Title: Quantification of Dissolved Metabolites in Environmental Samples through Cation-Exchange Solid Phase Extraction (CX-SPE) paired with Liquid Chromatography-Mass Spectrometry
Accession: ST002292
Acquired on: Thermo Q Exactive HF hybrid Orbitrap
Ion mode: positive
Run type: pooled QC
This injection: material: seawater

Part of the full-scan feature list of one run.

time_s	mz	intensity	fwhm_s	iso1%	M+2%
651	447.692	5.3e4	114	-	-
651	140.034	3.2e4	40	-	-
651	266.173	2.4e4	166	-	-
651	120.081	1.3e4	6	-	-
652	316.188	2.8e4	65	-	-
652	411.260	1.4e4	11	-	-
652	466.991	1.4e4	13	-	-
653	166.086	1.4e4	9	-	-
654	250.178	1.9e4	143	-	-
654	176.139	1.8e4	284	-	-
654	149.060	1.7e4	58	-	-
654	315.301	1.6e4	24	-	-
654	352.260	1.5e4	14	-	-
654	136.076	1.5e4	12	-	-
654	141.102	1.3e4	9	-	-
655	152.071	1.5e4	11	-	-
655	210.113	1.5e4	4	-	-
656	115.123	1.6e4	61	-	-
656	109.102	1.6e4	33	-	-
656	187.144	1.5e4	12	-	-
658	145.986	2.5e4	386	-	-
658	261.121	2.1e4	97	-	-
658	302.305	1.8e4	31	-	-
658	185.165	1.5e4	26	-	-
658	810.133	1.5e4	17	-	-
658	164.093	1.3e4	12	-	-
658	174.087	3.1e4	52	-	-
658	229.199	1.7e4	37	-	-
659	311.945	1.3e4	6	-	-
660	345.078	2.4e4	26	-	-
660	200.968	1.8e4	122	-	-
660	134.118	1.6e4	15	-	-
660	227.139	1.5e4	8	-	-
662	105.045	8.0e4	11	-	-
663	98.985	1.5e4	23	-	-
663	101.108	1.5e4	12	-	-
663	141.102	1.4e4	4	-	-
664	117.055	3.5e4	11	-	-
664	67.030	1.7e4	40	-	-
664	138.055	1.4e4	57	-	-
665	120.081	1.5e4	11	-	-
665	97.051	1.5e4	19	-	-
665	144.081	1.4e4	14	-	-
665	98.097	1.3e4	14	-	-
666	111.075	1.4e4	6	-	-
666	466.991	1.3e4	10	-	-
667	664.116	2.2e4	27	-	-
667	93.034	2.2e4	108	-	-
667	275.278	1.9e4	108	-	-
667	128.118	1.5e4	5	-	-
668	88.040	2.9e4	19	-	-
668	158.986	1.7e4	112	-	-
669	140.143	1.6e4	11	-	-
669	229.118	1.5e4	12	-	-
670	105.045	6.7e4	5	-	-
670	85.051	1.3e4	8	-	-
672	179.990	2.1e4	73	-	-
672	397.398	1.4e4	9	-	-
673	92.071	2.7e4	389	-	-
673	291.069	1.9e4	20	-	-
673	259.114	1.7e4	8	-	-
674	105.045	8.3e4	16	-	-
674	156.991	4.4e4	182	-	-
674	280.092	3.0e4	11	-	-
674	198.060	2.0e4	8	-	-
674	515.988	1.6e4	8	-	-
674	180.109	1.3e4	23	-	-
675	133.074	2.2e4	8	-	-
675	97.084	1.8e4	10	-	-
675	137.071	1.7e4	110	-	-
675	63.064	1.4e4	12	-	-
676	104.107	3.6e4	31	-	-
676	249.096	2.4e4	14	-	-
676	335.978	2.0e4	184	-	-
676	150.014	2.0e4	15	-	-
676	396.916	1.8e4	108	-	-
676	341.087	1.5e4	32	-	-
676	407.050	1.5e4	17	-	-
677	106.050	9.2e4	12	-	-
677	355.074	2.4e4	32	-	-
677	245.150	1.3e4	13	-	-
677	233.112	1.3e4	8	-	-
678	230.096	6.5e4	11	-	-
678	382.877	2.2e4	16	-	-
678	453.015	1.9e4	24	-	-
678	245.107	1.7e4	8	-	-
679	185.165	1.9e4	12	-	-
679	252.078	1.9e4	9	-	-
679	167.154	1.9e4	137	-	-
679	322.867	1.6e4	16	-	-
679	135.055	1.5e4	32	-	-
679	140.107	1.3e4	32	-	-
679	227.133	1.3e4	8	-	-
680	375.038	9.2e4	29	-	-
680	208.934	2.7e4	75	-	-
680	140.986	2.3e4	39	-	-
680	175.098	2.1e4	65	-	-
680	157.134	1.6e4	13	-	-
680	228.117	1.4e4	13	-	-
680	256.264	1.4e4	12	-	-
680	135.067	1.3e4	12	-	-
681	102.067	6.5e4	12	-	-
681	130.098	4.5e4	6	-	-
681	114.103	4.0e4	10	-	-
681	137.082	3.5e4	6	-	-
681	169.108	2.9e4	4	-	-
681	153.114	2.6e4	8	-	-
681	141.047	2.6e4	46	-	-
681	139.098	2.2e4	39	-	-
681	141.077	2.0e4	8	-	-
681	128.118	1.8e4	6	-	-
681	177.113	1.6e4	10	-	-
681	152.118	1.6e4	23	-	-
681	141.102	1.5e4	64	-	-
681	114.055	1.4e4	33	-	-
681	127.050	1.4e4	26	-	-
681	318.301	1.4e4	32	-	-
681	397.398	1.4e4	16	-	-
681	474.997	1.3e4	8	-	-
681	198.185	1.3e4	11	-	-
682	348.070	2.8e4	29	-	-
682	431.032	1.7e4	13	-	-
682	97.065	1.4e4	79	-	-
683	397.020	4.1e4	24	-	-
683	352.059	2.2e4	24	-	-
683	102.075	1.4e4	4	-	-
683	150.113	1.3e4	39	-	-
684	214.984	2.6e4	158	-	-
684	232.062	1.6e4	8	-	-
684	164.107	1.5e4	69	-	-
685	106.053	4.3e4	26	-	-
685	134.045	1.4e4	10	-	-
685	467.147	1.4e4	9	-	-
686	266.123	1.8e4	25	-	-
686	222.950	1.6e4	36	-	-
687	98.985	1.5e4	7	-	-
687	101.035	1.4e4	24	-	-
688	217.082	1.5e4	9	-	-
691	154.017	1.3e4	9	-	-
692	105.045	6.8e4	9	-	-
692	179.065	3.3e4	107	-	-
692	220.133	1.5e4	13	-	-
692	353.207	1.3e4	63	-	-
693	230.916	3.3e4	95	-	-
693	212.053	2.8e4	18	-	-
693	371.092	2.0e4	107	-	-
693	192.024	1.8e4	17	-	-
693	229.119	1.5e4	15	-	-
693	239.149	1.4e4	22	-	-
693	186.222	1.4e4	14	-	-
693	257.968	1.3e4	7	-	-
694	130.050	6.2e4	21	-	-
694	190.071	3.4e4	10	-	-
695	186.953	1.8e4	106	-	-
695	109.102	1.5e4	27	-	-
696	242.223	2.4e4	50	-	-
696	160.108	1.5e4	18	-	-
696	135.044	1.5e4	22	-	-
696	420.121	1.3e4	9	-	-
697	177.113	1.4e4	23	-	-
698	76.040	5.2e4	17	-	-
699	105.045	7.3e4	5	-	-
700	140.038	4.3e4	25	-	-
701	157.134	1.5e4	28	-	-
703	116.082	2.7e4	25	-	-
703	99.067	2.2e4	14	-	-
703	144.113	1.7e4	11	-	-
703	274.995	1.4e4	11	-	-
703	184.002	1.3e4	13	-	-
704	112.062	9.1e4	15	-	-
704	105.045	7.0e4	7	-	-
704	96.056	6.3e4	22	-	-
704	120.056	4.2e4	13	-	-
704	135.067	2.0e4	38	-	-
704	126.086	1.4e4	17	-	-
704	136.076	1.3e4	9	-	-
705	126.078	2.9e4	82	-	-
705	70.041	2.4e4	19	-	-
705	106.065	1.9e4	8	-	-
705	97.051	1.9e4	21	-	-
705	120.081	1.7e4	25	-	-
705	158.097	1.4e4	9	-	-
706	87.045	8.1e4	11	-	-
706	103.051	3.1e4	16	-	-
706	108.045	2.0e4	26	-	-
706	113.046	1.5e4	16	-	-
707	245.079	5.8e4	196	-	-
707	69.034	1.8e4	8	-	-
707	98.097	1.6e4	31	-	-
707	421.048	1.6e4	56	-	-
707	135.055	1.4e4	18	-	-
707	88.059	1.3e4	19	-	-
708	144.081	2.0e4	23	-	-
708	148.112	1.7e4	133	-	-
710	360.150	6.2e4	15	-	-
710	323.057	6.1e4	422	-	-
710	387.087	2.3e4	22	-	-
710	209.154	1.5e4	38	-	-
710	399.891	1.3e4	7	-	-
711	106.053	3.8e4	8	-	-
711	102.075	1.4e4	31	-	-
711	402.016	1.4e4	13	-	-
711	179.990	1.3e4	13	-	-
712	86.097	1.7e4	72	-	-
712	109.102	1.3e4	19	-	-
713	140.143	1.5e4	47	-	-
714	105.045	7.4e4	12	-	-
714	199.991	1.4e4	16	-	-
715	198.085	7.7e4	16	-	-
716	122.060	1.6e4	19	-	-
716	186.222	1.5e4	17	-	-
717	101.035	1.3e4	15	-	-
719	106.053	4.0e4	9	-	-
720	67.030	1.3e4	10	-	-
721	105.045	8.1e4	9	-	-
721	276.895	1.8e4	78	-	-
721	587.750	1.8e4	20	-	-
722	134.045	4.4e4	22	-	-
722	178.009	2.2e4	18	-	-
722	318.900	1.7e4	35	-	-
722	341.087	1.6e4	20	-	-
722	280.900	1.6e4	32	-	-
722	115.050	1.5e4	44	-	-
723	89.060	1.4e4	14	-	-
724	106.053	3.7e4	7	-	-
724	88.040	1.4e4	17	-	-
725	322.867	2.1e4	59	-	-
726	400.888	5.3e4	92	-	-
726	216.096	2.0e4	9	-	-
726	180.102	1.5e4	25	-	-
726	285.229	1.3e4	10	-	-
727	300.885	6.4e4	63	-	-
727	356.881	3.4e4	63	-	-
727	126.077	2.7e4	13	-	-
727	322.910	2.2e4	76	-	-
727	407.050	1.7e4	73	-	-
727	113.046	1.4e4	14	-	-
727	139.098	1.3e4	78	-	-
728	294.952	7.2e4	239	-	-
728	336.862	2.2e4	104	-	-
728	338.870	2.2e4	44	-	-
728	103.062	2.0e4	28	-	-
728	279.903	1.9e4	56	-	-
728	162.103	1.6e4	66	-	-
728	353.207	1.6e4	9	-	-
728	452.322	1.6e4	46	-	-
728	352.260	1.4e4	26	-	-
728	73.065	1.3e4	8	-	-
729	218.936	7.6e4	85	-	-
729	140.959	6.6e4	161	-	-
729	397.398	2.0e4	33	-	-
729	157.170	1.9e4	107	-	-
729	241.031	1.7e4	20	-	-
729	140.034	1.4e4	20	-	-
729	137.082	1.3e4	54	-	-
729	413.266	1.3e4	18	-	-
730	213.094	2.2e4	6	-	-
730	360.852	1.6e4	29	-	-
733	201.033	3.3e4	12	-	-
733	275.278	1.7e4	72	-	-
733	389.973	1.6e4	10	-	-
733	239.149	1.5e4	33	-	-
734	317.056	3.7e4	15	-	-
734	367.992	2.7e4	14	-	-
734	397.974	1.7e4	34	-	-
734	217.107	1.4e4	19	-	-
734	116.028	1.3e4	28	-	-
735	412.390	5.7e4	4	-	-
735	273.119	2.1e4	16	-	-
736	240.918	3.2e4	63	-	-
736	402.016	1.4e4	30	-	-
737	198.037	2.3e4	14	-	-
738	258.916	1.3e4	13	-	-
739	161.129	4.5e4	167	-	-
739	298.909	1.7e4	30	-	-
740	560.079	2.5e4	13	-	-
740	356.010	1.3e4	9	-	-
741	176.055	2.0e4	13	-	-
741	257.968	1.3e4	27	-	-
742	70.041	1.4e4	22	-	-
742	120.081	1.3e4	17	-	-
743	354.012	2.6e4	18	-	-
743	97.051	1.6e4	12	-	-
744	105.045	7.4e4	7	-	-
744	98.985	2.2e4	49	-	-
744	230.150	1.4e4	74	-	-
744	245.150	1.3e4	43	-	-
745	296.052	3.8e4	68	-	-
745	587.750	1.9e4	37	-	-
745	170.096	1.5e4	27	-	-
745	146.926	1.4e4	9	-	-
745	401.887	1.4e4	37	-	-
746	304.900	1.5e4	60	-	-
746	226.937	1.3e4	12	-	-
748	105.045	7.0e4	10	-	-
748	378.863	2.1e4	67	-	-
748	198.950	1.4e4	21	-	-
748	302.305	1.4e4	15	-	-
749	186.912	1.9e4	64	-	-
750	168.029	5.7e4	22	-	-
750	184.920	1.6e4	25	-	-
750	353.207	1.3e4	19	-	-
752	179.990	1.5e4	52	-	-
753	349.018	1.8e4	14	-	-
754	587.249	3.2e4	57	-	-
754	88.022	1.7e4	529	-	-
754	121.966	1.6e4	41	-	-
754	366.109	1.5e4	16	-	-
755	167.023	7.9e4	13	-	-
755	216.995	4.7e4	15	-	-
755	378.111	2.1e4	10	-	-
755	334.961	1.3e4	10	-	-
755	261.121	1.3e4	11	-	-
757	173.031	9.8e4	15	-	-
757	184.980	9.4e4	15	-	-
757	228.997	4.8e4	15	-	-
757	224.972	3.6e4	15	-	-
757	294.969	2.7e4	13	-	-
757	374.086	1.5e4	11	-	-
757	227.139	1.4e4	24	-	-
758	162.998	5.3e4	14	-	-
758	290.944	1.9e4	15	-	-
758	127.025	3.8e4	14	-	-
758	170.012	2.7e4	14	-	-
759	399.128	8.9e4	13	-	-
759	376.142	8.6e4	12	-	-
759	371.187	7.3e4	12	-	-
759	435.105	4.2e4	12	-	-
759	393.119	3.0e4	11	-	-
759	400.093	1.9e4	8	-	-
759	379.150	1.9e4	10	-	-
759	522.203	1.7e4	18	-	-
759	437.101	1.5e4	9	-	-
759	246.964	1.5e4	13	-	-
759	115.050	1.5e4	108	-	-
759	527.158	1.3e4	15	-	-
759	242.938	1.3e4	8	-	-
760	483.110	4.1e4	13	-	-
760	461.128	3.4e4	11	-	-
760	337.153	2.5e4	9	-	-
760	229.199	1.3e4	26	-	-
761	588.232	3.0e4	11	-	-
761	608.089	2.9e4	13	-	-
761	238.976	2.6e4	15	-	-
761	181.170	1.4e4	67	-	-
761	138.055	1.3e4	21	-	-
761	256.264	1.3e4	54	-	-
762	223.075	2.2e4	15	-	-
763	315.300	1.5e4	8	-	-
763	115.095	1.4e4	34	-	-
764	398.125	1.7e4	18	-	-
765	158.081	1.3e4	8	-	-
766	105.045	6.3e4	19	-	-
766	466.991	1.6e4	99	-	-
767	397.974	1.5e4	90	-	-
767	180.102	1.3e4	48	-	-
769	67.030	1.3e4	45	-	-
773	279.903	1.3e4	7	-	-
774	336.862	1.4e4	46	-	-
774	352.047	1.3e4	31	-	-
775	447.347	1.4e4	19	-	-
776	298.909	1.5e4	84	-	-
778	112.062	6.8e4	21	-	-
778	97.051	2.0e4	15	-	-
778	85.051	1.7e4	26	-	-
779	131.162	1.8e4	123	-	-
779	134.096	1.6e4	13	-	-
779	106.065	1.5e4	14	-	-
780	384.221	1.5e4	31	-	-
780	135.067	1.4e4	43	-	-
781	70.041	2.1e4	23	-	-
781	141.066	1.4e4	49	-	-
781	380.900	1.4e4	57	-	-
781	121.966	1.3e4	23	-	-
782	113.046	1.5e4	32	-	-
782	189.114	1.4e4	47	-	-
782	285.229	1.4e4	20	-	-
782	318.301	1.4e4	21	-	-
782	162.103	1.3e4	44	-	-
782	102.075	1.3e4	9	-	-
782	217.107	1.3e4	80	-	-
783	252.025	3.2e4	85	-	-
783	276.895	1.4e4	34	-	-
784	105.045	6.5e4	13	-	-
784	140.986	4.2e4	62	-	-
785	84.081	1.4e4	74	-	-
787	229.199	1.5e4	93	-	-
789	250.025	1.5e4	39	-	-
789	156.138	1.4e4	14	-	-
789	89.060	1.3e4	41	-	-
790	126.970	2.1e4	35	-	-
790	140.143	1.3e4	37	-	-
791	105.045	6.3e4	13	-	-
792	120.941	1.7e4	81	-	-
792	140.118	1.4e4	92	-	-
793	452.881	3.4e4	92	-	-
794	274.910	9.8e4	90	-	-
794	362.023	3.3e4	85	-	-
794	402.883	2.0e4	87	-	-
794	122.060	1.4e4	76	-	-
